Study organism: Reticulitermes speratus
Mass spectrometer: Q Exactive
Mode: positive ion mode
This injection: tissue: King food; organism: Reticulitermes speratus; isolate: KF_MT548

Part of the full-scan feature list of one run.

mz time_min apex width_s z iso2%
316.2845 28.62 2.1e4 30 - -
304.2933 28.68 4.9e4 8 - -
374.3266 28.70 2.2e4 47 - -
362.9910 28.76 8.9e4 11 - -
494.8102 28.76 7.4e4 18 - -
423.7769 28.76 2.2e4 23 - -
243.0429 28.80 8.4e4 8 - -
252.8816 28.80 8.2e4 111 - -
352.8158 28.80 7.4e4 10 - -
331.9736 28.80 4.6e4 11 - -
382.8383 28.80 4.1e4 18 - -
420.8037 28.80 4.0e4 20 - -
315.9965 28.80 3.8e4 11 - -
506.1729 28.80 3.3e4 8 - -
488.7915 28.80 3.1e4 16 - -
437.7952 28.80 3.1e4 32 - -
417.2743 28.80 2.8e4 10 - -
223.1692 28.80 2.8e4 27 - -
224.0117 28.80 2.6e4 14 - -
339.9036 28.80 2.2e4 41 - -
304.2872 28.83 3.1e4 15 - -
716.2300 28.83 3.0e4 11 - -
718.2294 28.83 2.5e4 13 - -
260.1491 28.83 2.2e4 31 - -
465.8017 28.83 2.1e4 38 - -
429.3727 28.86 6.1e4 8 - -
304.2015 28.89 3.8e4 15 - -
304.2924 28.92 4.4e4 22 - -
570.4579 28.96 2.3e4 27 - -
304.1919 29.06 9.2e4 26 1 -
287.1704 29.06 2.3e4 27 - -
360.3108 29.06 2.1e4 9 - -
361.9126 29.08 3.5e4 81 - -
354.8159 29.08 3.1e4 145 - -
315.2526 29.13 5.0e4 21 - -
458.4211 29.13 3.6e4 6 - -
228.9786 29.13 2.9e4 15 - -
287.2003 29.13 2.7e4 105 - -
313.8518 29.13 2.4e4 211 - -
349.8921 29.13 2.2e4 14 - -
